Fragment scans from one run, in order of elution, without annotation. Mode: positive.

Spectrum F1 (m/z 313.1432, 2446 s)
54.909 17
57.037 37
69.041 25
71.074 34
80.996 32
91.042 35
92.066 22
93.061 17
95.051 7
97.085 16
111.041 11
117.102 7
121.144 66
139.035 96
148.993 45
149.967 12
150.899 8
185.068 37
203.045 100
225.020 10
226.173 22
227.076 11

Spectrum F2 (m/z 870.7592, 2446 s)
81.048 40
85.062 13
93.006 16
95.076 41
109.006 29
119.017 13
123.071 19
184.149 13
239.203 13
263.088 12
313.228 42
523.534 100
549.483 48
551.468 21
571.437 24
573.468 75
575.475 51
597.479 68
599.579 41
601.566 13
603.597 22
625.654 13

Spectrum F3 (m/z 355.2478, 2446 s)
57.025 20
73.040 69
83.101 5
85.085 3
91.111 65
95.094 5
97.061 4
99.010 4
109.060 5
121.051 3
123.106 6
147.019 3
149.047 9
151.101 4
165.037 6
193.120 4
231.148 5
249.142 21
267.100 11
268.975 17
277.026 11
285.029 100

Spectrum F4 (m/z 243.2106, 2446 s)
56.960 70
67.070 30
85.013 40
95.032 79
97.086 38
99.097 24
105.020 40
107.049 38
109.067 49
112.964 47
119.140 38
121.045 31
123.064 37
133.057 63
135.143 100
145.005 48
147.143 81
159.067 44
161.170 58
187.175 65
215.142 28
224.966 34

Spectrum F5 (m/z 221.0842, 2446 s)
57.023 5
68.951 3
73.002 19
74.004 3
75.022 8
80.992 2
88.999 4
91.019 19
92.120 2
93.093 11
95.125 4
107.070 2
109.060 3
111.096 2
121.043 6
135.135 3
148.978 100
163.097 3
167.151 3
177.061 7
181.024 2
209.055 7

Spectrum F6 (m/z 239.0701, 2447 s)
54.948 15
56.979 41
58.932 11
69.049 11
71.050 24
72.980 39
81.103 14
83.057 11
85.085 9
88.980 26
91.108 70
95.115 27
105.012 42
109.102 18
119.103 12
121.068 10
123.058 25
133.080 15
137.050 14
179.063 12
183.165 11
221.086 100

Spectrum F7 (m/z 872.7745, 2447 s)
574.020 3
575.626 52
576.577 100
578.539 2
599.637 25
600.552 64
602.458 6
856.783 2

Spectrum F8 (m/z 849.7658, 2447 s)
81.049 17
83.072 12
95.056 22
110.085 8
121.090 10
123.085 8
184.058 30
237.222 8
239.176 9
265.155 11
548.350 10
549.508 41
550.473 65
551.518 100
552.493 50
574.473 14
575.526 54
576.529 84
577.528 61
578.602 56
603.592 20
604.476 20

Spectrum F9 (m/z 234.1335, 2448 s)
54.957 8
69.049 4
70.980 8
83.037 7
85.100 4
89.067 11
101.012 15
108.118 6
111.076 57
122.073 7
127.103 3
128.997 9
150.076 4
155.049 78
173.115 100
173.931 3
178.088 10
188.102 4
199.029 5
206.163 7
216.050 6
217.076 87

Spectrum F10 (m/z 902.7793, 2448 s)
74.038 29
81.088 16
95.116 17
97.117 5
109.142 11
111.146 7
121.130 8
123.126 8
135.113 7
137.108 4
184.084 13
263.276 9
264.275 8
265.322 14
266.208 5
600.504 14
601.547 41
602.513 71
603.572 100
604.609 96
605.603 61
885.801 4

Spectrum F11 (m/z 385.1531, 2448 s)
72.931 22
75.021 11
91.071 25
148.992 29
150.987 11
167.018 22
168.918 11
221.006 15
221.959 13
223.029 32
225.056 72
225.915 21
227.041 100
228.982 22
238.998 22
241.051 38
297.152 15
298.006 13
299.220 14
301.060 23
358.387 21
358.713 24

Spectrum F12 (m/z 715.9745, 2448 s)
356.901 20
369.329 13
370.259 13
372.938 12
384.828 83
399.781 34
400.811 20
426.787 100
440.774 10
441.792 38
468.904 78
483.908 38
495.808 13
510.926 100
514.807 51
521.952 13
542.846 40
563.930 19
564.936 23
578.907 54
591.876 27
606.012 50

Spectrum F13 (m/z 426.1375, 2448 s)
57.055 3
58.890 3
81.071 2
85.035 13
101.034 21
143.125 3
183.971 3
228.974 79
242.078 2
271.015 43
289.004 4
328.185 2
348.917 10
349.414 5
354.887 3
355.768 100
356.337 3
356.867 3
357.280 3
383.840 27
390.388 6
391.197 3

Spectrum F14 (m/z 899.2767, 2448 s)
81.039 26
83.003 8
95.026 17
97.099 14
109.108 15
111.106 11
121.118 14
285.035 11
298.972 24
355.229 12
356.035 18
356.827 14
359.146 10
599.649 14
600.496 27
601.337 34
601.660 44
602.542 75
602.941 12
603.490 100
603.885 15
604.507 71

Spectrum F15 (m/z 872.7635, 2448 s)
124.154 3
133.169 3
147.171 2
149.194 3
161.177 3
163.167 3
175.180 2
239.300 4
246.294 3
264.307 7
265.276 2
314.391 3
574.626 4
575.733 28
576.648 85
577.556 100
599.681 11
600.623 45
601.541 58
602.520 4
603.519 4
857.843 3

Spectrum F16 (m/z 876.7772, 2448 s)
81.002 19
82.078 6
83.040 8
95.071 13
96.111 6
97.092 7
109.102 10
123.053 8
137.123 5
184.056 16
263.199 6
264.310 9
265.267 6
576.531 35
577.162 5
577.548 80
578.573 100
579.599 56
600.659 12
601.586 29
602.604 60
603.600 46

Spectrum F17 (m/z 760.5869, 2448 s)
86.056 4
125.025 1
184.128 100
185.117 24
186.050 10

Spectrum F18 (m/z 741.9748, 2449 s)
183.974 16
185.137 16
382.744 33
410.688 23
411.186 31
424.935 18
425.814 24
452.743 18
453.045 26
466.864 10
467.778 27
494.924 69
496.445 10
508.968 9
509.606 21
509.989 61
536.922 80
537.309 12
576.865 12
601.766 10
618.906 100
700.014 9

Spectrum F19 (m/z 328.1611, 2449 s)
56.931 4
69.024 3
71.014 3
72.948 6
85.062 3
91.044 12
95.038 4
97.028 4
99.045 22
148.967 3
153.970 4
173.039 3
221.091 74
225.019 26
227.132 5
230.272 3
233.018 5
233.937 9
238.229 3
239.052 100
252.105 7
310.080 4

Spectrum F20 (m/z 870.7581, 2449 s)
83.037 24
92.987 27
94.979 42
121.066 21
135.012 28
160.979 18
184.090 18
313.172 25
550.532 21
572.601 51
573.498 48
574.543 100
575.457 30
575.842 35
576.398 32
576.735 46
578.605 21
597.592 48
598.586 62
600.521 23
603.610 22
604.460 24

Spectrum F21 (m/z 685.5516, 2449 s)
72.955 5
80.976 5
95.054 9
109.061 4
121.119 3
149.092 6
221.242 3
223.033 3
225.243 8
239.038 4
272.250 4
284.951 5
299.028 6
317.252 8
354.963 4
356.113 10
358.829 10
359.213 9
360.150 27
429.229 11
430.144 14
570.669 100

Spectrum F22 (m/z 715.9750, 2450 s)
354.764 49
382.718 100
396.997 12
397.856 21
398.698 35
424.667 47
425.061 31
439.809 50
466.885 73
477.866 11
481.860 47
494.119 12
508.813 89
512.895 58
519.872 9
540.874 35
561.888 13
562.881 12
576.877 76
589.845 15
603.969 48
714.045 17

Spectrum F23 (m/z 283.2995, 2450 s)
54.891 11
56.945 2
68.972 1
88.085 38
142.116 100

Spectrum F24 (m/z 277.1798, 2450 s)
57.000 71
60.016 35
70.096 12
94.897 24
96.940 11
109.107 12
119.074 10
121.128 13
122.992 19
157.097 16
160.191 31
162.045 17
174.960 17
176.145 18
184.036 19
193.955 16
202.953 19
219.064 22
220.970 26
222.075 87
235.141 22
236.120 100

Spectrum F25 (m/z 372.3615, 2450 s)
57.027 25
71.068 27
72.983 40
74.064 11
91.046 35
92.119 12
101.117 36
102.087 11
111.035 64
111.996 23
129.029 100
130.013 32
147.079 48
148.026 24
249.170 11
267.144 13
284.954 25
285.953 51
302.042 15
356.089 27
356.725 12
358.738 35

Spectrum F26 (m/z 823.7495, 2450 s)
81.071 16
83.027 7
85.883 9
95.066 7
184.089 100
185.080 13
356.392 6
522.361 10
523.369 8
524.443 15
525.799 8
549.452 21
550.324 16
550.625 11
551.541 20
552.479 8
577.510 13
578.458 7
580.634 13
640.613 21
764.611 18
823.738 33

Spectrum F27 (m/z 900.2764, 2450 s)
81.059 15
83.059 5
93.040 4
95.091 15
97.115 5
107.072 4
109.058 10
123.166 6
135.037 7
149.102 5
151.127 3
161.143 3
163.213 4
245.209 3
263.271 8
264.274 5
265.259 5
599.564 32
600.544 54
601.534 64
602.603 100
882.864 3

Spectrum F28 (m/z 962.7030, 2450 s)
86.113 5
97.084 5
107.943 4
311.194 4
311.807 4
339.162 3
575.580 7
593.414 5
595.465 4
597.441 13
599.590 17
621.417 7
621.760 4
622.687 3
738.249 5
747.049 3
780.540 9
877.481 5
877.853 100
878.423 6
885.919 5
945.999 6

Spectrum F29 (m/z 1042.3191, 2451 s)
356.774 35
357.837 37
385.043 30
385.892 28
399.688 31
426.465 19
426.816 17
442.770 22
468.713 25
469.676 24
469.997 17
501.961 14
510.897 32
511.893 33
512.296 28
525.731 15
527.039 18
552.888 85
553.964 100
585.945 21
698.853 14
760.159 13

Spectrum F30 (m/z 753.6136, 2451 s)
81.099 1
86.099 5
87.069 1
124.964 2
184.113 100
185.052 29
186.065 11
399.120 1
570.585 12

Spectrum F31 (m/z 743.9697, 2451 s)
183.837 13
184.226 15
313.353 12
355.204 11
412.695 37
413.240 42
427.776 27
429.033 13
454.804 46
469.074 19
469.957 13
483.586 17
485.328 9
487.325 23
496.934 50
511.622 26
512.008 76
526.000 11
538.879 100
578.847 20
620.881 84
702.100 13

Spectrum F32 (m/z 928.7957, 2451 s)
75.096 100
85.075 45
95.086 25
109.006 32
121.135 26
147.123 24
175.973 30
264.266 25
485.227 26
532.989 26
576.481 63
599.373 37
600.499 52
601.449 30
602.408 29
628.817 46
642.265 36
650.606 25
699.869 34
846.659 30
886.732 28
912.286 32

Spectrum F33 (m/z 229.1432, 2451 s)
54.994 12
56.981 7
66.991 6
69.043 24
83.000 10
88.062 6
95.032 13
97.034 4
100.105 90
105.057 6
108.037 7
109.133 6
111.060 5
114.082 16
115.097 9
119.012 4
121.048 6
133.051 6
147.058 8
151.011 5
173.116 10
229.141 100

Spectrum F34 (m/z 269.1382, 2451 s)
55.011 29
55.952 14
69.031 9
71.015 25
82.981 7
84.988 10
88.075 5
89.073 5
99.124 100
100.079 40
103.038 7
135.150 6
137.100 9
154.070 8
158.002 19
183.934 6
196.187 5
207.043 5
214.181 5
227.980 7
251.979 8
252.285 5

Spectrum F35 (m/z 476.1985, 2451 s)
88.017 37
91.041 26
102.054 22
123.049 44
142.130 100
149.108 46
150.047 23
151.066 22
166.975 37
222.104 49
227.113 35
227.979 23
239.119 23
240.182 20
242.083 36
296.229 28
297.106 31
298.156 26
300.019 40
302.042 42
356.090 20
372.090 57

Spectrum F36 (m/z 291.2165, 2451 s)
56.892 39
81.020 15
83.108 9
85.013 20
89.064 16
92.999 12
95.033 19
97.061 9
105.050 32
121.057 100
123.052 17
133.075 9
135.076 8
147.084 12
175.117 8
197.057 37
203.027 9
205.131 9
217.071 12
249.156 11
254.920 9
273.258 17

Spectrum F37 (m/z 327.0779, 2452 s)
56.911 6
73.022 7
83.029 4
91.066 14
98.971 17
111.051 5
121.134 5
153.066 4
154.095 3
174.859 4
181.031 4
221.099 71
225.117 30
226.894 3
232.986 7
234.095 9
239.002 100
240.145 3
250.139 3
250.949 4
295.086 3
310.166 9

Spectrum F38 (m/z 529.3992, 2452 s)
85.043 3
86.063 2
102.089 36
110.979 3
121.007 1
133.140 2
145.181 1
149.069 1
183.208 1
184.024 100
202.172 2
284.159 1
284.828 1
346.246 2
411.278 2
437.745 1
452.443 1
455.372 1
473.389 2
473.727 2
501.381 1
511.324 16

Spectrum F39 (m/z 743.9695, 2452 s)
184.006 100
221.181 7
271.046 7
300.902 7
313.233 11
401.711 9
413.753 18
416.121 8
455.804 12
469.734 9
470.523 10
497.569 15
497.921 11
511.947 9
512.810 27
526.716 8
539.931 62
562.976 7
579.303 7
621.546 15
621.920 22
727.050 7

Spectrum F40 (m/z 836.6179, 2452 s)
80.995 5
95.036 8
97.040 4
109.085 6
121.074 2
123.058 3
125.046 3
137.042 3
149.157 4
163.002 3
184.133 100
185.004 13
185.969 2
189.199 2
261.254 12
357.117 2
501.375 3
507.438 2
525.505 9
654.626 20
778.656 12
779.244 5

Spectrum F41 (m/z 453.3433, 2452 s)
80.914 6
82.945 10
85.085 6
95.085 19
95.941 5
100.067 9
113.084 6
123.062 11
209.240 32
210.125 27
240.198 10
299.304 7
300.701 6
307.042 6
326.292 17
327.314 8
336.148 18
390.106 8
411.149 8
417.057 6
435.045 5
435.384 100

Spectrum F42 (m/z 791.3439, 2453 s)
84.947 2
86.122 7
120.970 3
184.047 100
184.796 3
242.265 4
313.350 2
314.280 30
315.160 34
354.341 2
491.344 3
495.467 5
519.654 2
521.429 5
547.444 3
548.977 2
549.509 2
651.562 13
654.463 3
774.503 3
774.895 6
775.342 12

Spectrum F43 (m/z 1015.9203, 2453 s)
80.998 16
95.057 16
96.986 8
109.132 20
111.126 9
135.062 25
147.055 20
149.186 10
161.085 43
163.042 11
175.007 21
201.113 30
243.012 9
285.162 17
287.327 19
369.307 100
369.708 28
479.783 19
531.410 7
637.097 12
761.522 9
765.611 14

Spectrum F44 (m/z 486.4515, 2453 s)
59.898 100
102.008 9
123.078 3
132.969 3
135.014 3
144.979 3
172.206 2
188.087 2
203.127 5
285.182 6
287.022 3
288.708 2
329.024 2
358.977 7
374.888 5
402.377 6
402.977 3
415.369 4
433.079 3
440.174 3
468.537 10
477.937 2

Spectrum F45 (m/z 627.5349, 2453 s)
67.006 35
68.951 22
79.092 20
81.022 56
91.013 30
93.049 47
95.129 100
105.032 22
107.100 37
109.132 49
119.003 25
123.100 35
133.070 18
135.069 39
137.148 24
148.993 22
175.007 24
203.257 25
221.125 18
225.103 17
341.183 61
345.310 16

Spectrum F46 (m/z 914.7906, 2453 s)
81.025 24
88.083 62
149.024 12
187.240 13
270.185 25
298.933 10
329.942 11
511.440 11
576.592 12
590.466 16
601.513 16
603.649 100
605.364 14
605.686 25
613.500 10
615.069 17
633.514 14
645.385 10
652.556 11
656.609 11
848.316 10
898.600 22

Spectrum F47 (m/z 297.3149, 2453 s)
54.965 26
56.986 44
69.038 18
72.905 23
81.032 29
83.083 15
85.007 12
91.029 19
93.034 11
95.015 16
97.097 13
111.150 16
121.050 7
123.023 8
138.993 13
199.065 11
224.995 34
226.032 15
227.097 100
228.914 15
279.265 9
283.021 23

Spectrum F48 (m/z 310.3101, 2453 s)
54.986 9
56.990 41
58.987 62
59.943 14
69.037 26
71.055 12
81.047 13
83.046 27
85.016 10
94.985 8
97.084 23
100.104 12
101.082 100
111.029 14
121.067 15
122.962 10
135.102 9
149.071 9
162.969 8
250.142 11
264.977 17
293.224 11

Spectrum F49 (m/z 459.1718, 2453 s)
73.031 25
90.950 13
143.006 13
148.984 75
150.928 20
159.121 26
160.151 17
166.944 30
169.117 18
220.901 25
222.996 33
225.064 80
226.957 100
238.903 38
240.143 13
241.174 31
285.157 21
299.144 25
301.088 66
371.079 19
384.250 20
443.416 27

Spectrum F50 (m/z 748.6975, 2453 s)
86.015 4
100.041 10
101.076 9
147.013 4
184.074 100
185.079 12
223.229 5
247.244 4
385.121 20
478.988 3
514.796 3
547.927 3
551.297 3
556.448 4
557.503 4
605.416 5
607.624 11
620.568 3
624.457 7
624.912 6
730.690 10
731.137 3

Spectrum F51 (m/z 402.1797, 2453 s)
55.083 12
72.982 10
91.004 15
99.061 100
100.109 38
129.038 15
149.013 17
166.971 21
171.156 35
185.106 16
221.139 29
222.135 45
225.106 70
226.068 56
226.902 13
239.114 42
240.016 34
294.948 12
296.162 78
299.223 12
300.074 28
314.277 28

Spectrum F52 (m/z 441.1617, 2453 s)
57.029 5
68.939 7
71.008 4
85.060 4
94.993 5
99.092 100
109.141 9
111.079 7
121.070 4
123.050 3
126.987 3
159.080 10
181.115 6
341.231 4
352.028 28
356.893 10
370.403 4
370.755 6
381.420 10
385.016 4
398.768 6
423.312 4

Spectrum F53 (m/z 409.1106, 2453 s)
56.983 6
83.003 4
95.007 3
100.991 5
121.046 3
123.121 5
137.109 3
163.095 4
166.979 2
191.200 4
197.140 2
228.945 100
230.997 10
243.122 5
271.026 76
280.057 3
293.207 3
352.934 7
354.972 2
356.951 3
381.122 5
391.296 6

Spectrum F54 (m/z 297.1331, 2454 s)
54.910 24
57.050 26
69.012 20
71.055 14
73.003 25
81.108 12
83.043 11
85.061 10
90.957 29
93.088 12
95.091 8
97.102 18
111.108 7
135.150 7
139.117 7
225.160 29
226.107 21
227.059 100
228.855 12
279.103 7
281.010 10
283.050 19

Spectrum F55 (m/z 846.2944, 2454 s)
81.108 14
83.091 11
95.059 21
97.093 6
109.110 10
121.161 9
123.075 8
135.143 6
149.047 10
221.113 6
239.223 8
261.140 6
263.171 9
299.003 6
547.505 51
549.134 6
549.506 79
551.608 17
573.614 100
575.625 80
577.495 12
601.660 24

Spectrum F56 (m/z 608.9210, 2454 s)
90.983 17
167.851 8
221.111 8
222.114 7
238.856 7
239.263 8
240.098 11
299.023 13
355.031 82
355.993 100
356.796 10
415.197 7
418.911 9
420.050 15
441.746 7
468.824 26
472.825 10
483.776 10
514.781 9
515.164 15
515.971 8
542.826 8

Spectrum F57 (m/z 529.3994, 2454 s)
74.001 4
86.042 7
104.141 77
105.021 20
127.057 4
162.953 3
184.033 100
185.120 33
297.340 4
311.855 3
369.322 33
369.739 3
370.174 4
391.898 3
397.340 6
412.267 3
412.665 4
435.481 3
457.511 5
459.285 3
512.481 8
513.394 10

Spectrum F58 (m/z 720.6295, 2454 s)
74.059 100
75.099 23
76.059 6
83.008 5
86.109 5
146.858 8
147.173 7
184.105 24
185.155 4
252.813 5
283.182 5
336.153 8
379.382 4
473.424 4
485.543 4
533.334 4
576.753 4
598.468 21
610.273 5
662.600 5
665.284 5
687.722 6

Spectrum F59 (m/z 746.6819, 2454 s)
83.114 2
85.985 3
94.994 2
100.102 35
101.051 6
101.955 2
146.889 4
177.112 3
184.058 100
185.117 14
186.017 2
275.101 2
356.949 3
493.262 2
515.889 2
537.084 2
601.558 3
606.601 4
617.747 2
623.499 14
623.925 4
720.357 2

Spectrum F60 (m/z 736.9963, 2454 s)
88.060 18
384.728 59
400.904 18
426.775 40
442.026 17
468.728 41
469.133 14
483.971 41
495.726 25
499.266 16
510.967 33
514.858 56
525.897 47
537.939 39
538.814 15
552.909 100
584.846 29
619.876 44
620.436 15
628.817 17
645.466 27
658.940 74

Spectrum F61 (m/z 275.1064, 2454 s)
56.985 12
69.048 14
80.990 13
84.942 15
105.094 100
107.078 16
109.114 14
121.155 12
123.156 37
133.084 10
135.114 22
137.073 8
146.917 9
149.103 30
165.078 16
175.202 10
197.075 51
201.134 13
215.110 11
217.010 8
233.186 10
257.285 39

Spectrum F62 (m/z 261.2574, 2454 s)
55.039 28
57.065 69
67.032 24
69.015 29
81.068 39
83.009 29
91.076 24
95.093 49
97.083 30
107.030 46
109.100 47
121.092 62
123.124 36
135.095 46
145.105 24
149.090 100
159.998 23
177.144 22
191.207 22
205.105 23
218.997 45
243.213 47

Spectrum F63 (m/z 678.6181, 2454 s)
184.067 46
357.691 11
358.867 38
367.198 13
386.018 12
386.813 74
389.358 11
401.475 34
401.890 39
427.778 15
428.196 11
428.794 90
443.739 30
444.832 11
470.888 87
485.934 32
512.900 100
527.667 20
528.005 49
555.019 97
559.930 10
586.953 21

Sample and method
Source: Homo sapiens
Acquired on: Orbitrap Eclipse
Run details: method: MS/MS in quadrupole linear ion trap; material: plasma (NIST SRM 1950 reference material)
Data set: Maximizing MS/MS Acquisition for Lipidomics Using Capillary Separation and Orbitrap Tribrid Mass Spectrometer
